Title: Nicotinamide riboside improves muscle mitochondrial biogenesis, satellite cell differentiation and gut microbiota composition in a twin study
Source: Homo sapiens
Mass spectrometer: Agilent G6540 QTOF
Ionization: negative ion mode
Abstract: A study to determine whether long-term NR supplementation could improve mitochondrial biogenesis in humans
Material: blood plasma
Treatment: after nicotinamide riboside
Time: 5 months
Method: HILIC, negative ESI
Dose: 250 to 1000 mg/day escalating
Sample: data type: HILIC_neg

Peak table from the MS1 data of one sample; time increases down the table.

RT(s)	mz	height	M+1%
128	682.999	1.1e3	-
128	589.001	1.1e3	-
128	546.998	1.0e3	-
128	413.001	9.0e2	-
128	352.990	8.4e2	-
128	460.997	8.4e2	-
128	490.993	1.3e3	-
128	700.998	9.7e2	-
128	623.001	9.0e2	-
128	230.988	8.8e2	-
128	258.997	8.6e2	-
128	791.005	8.2e2	-
129	244.987	1.2e3	-
129	400.992	1.2e3	-
129	414.999	1.0e3	-
129	565.004	1.1e3	-
129	434.993	1.1e3	-
129	426.986	9.6e2	-
129	653.000	9.0e2	-
130	472.999	1.1e3	-
130	614.999	9.7e2	-
130	346.996	9.4e2	-
130	344.984	9.3e2	-
130	180.989	9.2e2	-
131	372.998	1.3e3	-
131	694.999	1.1e3	-
131	515.000	1.0e3	-
131	478.998	9.7e2	-
131	711.002	9.5e2	-
131	572.996	8.2e2	-
131	592.997	8.1e2	-
131	296.996	1.1e3	-
131	527.007	8.5e2	-
131	759.004	8.4e2	-
132	506.996	1.1e3	-
132	458.995	1.0e3	-
132	342.989	9.7e2	-
132	648.997	9.0e2	-
132	444.993	9.0e2	-
132	406.998	8.4e2	-
132	302.991	1.1e3	-
132	520.996	1.0e3	-
132	402.993	9.7e2	-
132	384.992	9.1e2	-
132	564.993	9.1e2	-
132	442.991	9.1e2	-
132	576.997	8.9e2	-
132	537.000	8.5e2	-
133	468.994	1.1e3	-
133	438.992	9.5e2	-
133	699.002	9.3e2	-
134	642.997	9.4e2	-
134	481.001	8.4e2	-
134	563.000	8.3e2	-
134	837.004	8.1e2	-
134	651.000	9.6e2	-
134	322.993	9.6e2	-
134	596.994	9.1e2	-
134	811.004	9.0e2	-
134	763.003	8.9e2	-
134	619.000	8.8e2	-
135	705.002	9.8e2	-
135	480.995	9.0e2	-
135	601.004	9.0e2	-
135	392.994	8.5e2	-
135	697.004	8.3e2	-
136	452.999	1.2e3	-
136	259.000	1.1e3	-
136	487.001	1.0e3	-
136	548.992	9.5e2	-
136	512.999	9.4e2	-
136	484.998	8.8e2	-
136	587.000	8.5e2	-
136	356.994	1.2e3	-
136	426.991	9.3e2	-
137	597.003	9.5e2	-
137	300.991	9.4e2	-
137	334.994	9.1e2	-
137	362.986	9.1e2	-
137	406.995	8.5e2	-
137	677.000	8.1e2	-
137	508.999	8.1e2	-
137	510.996	8.1e2	-
137	727.000	8.8e2	-
137	547.004	8.1e2	-
138	396.992	1.1e3	-
138	434.999	1.1e3	-
138	368.993	1.0e3	-
138	659.001	9.4e2	-
138	545.001	9.3e2	-
138	679.000	9.3e2	-
138	626.998	8.7e2	-
138	370.999	8.5e2	-
138	777.005	8.5e2	-
139	418.998	1.1e3	-
139	568.997	8.7e2	-
139	761.013	8.5e2	-
139	665.002	9.4e2	-
139	588.998	9.0e2	-
139	669.000	8.5e2	-
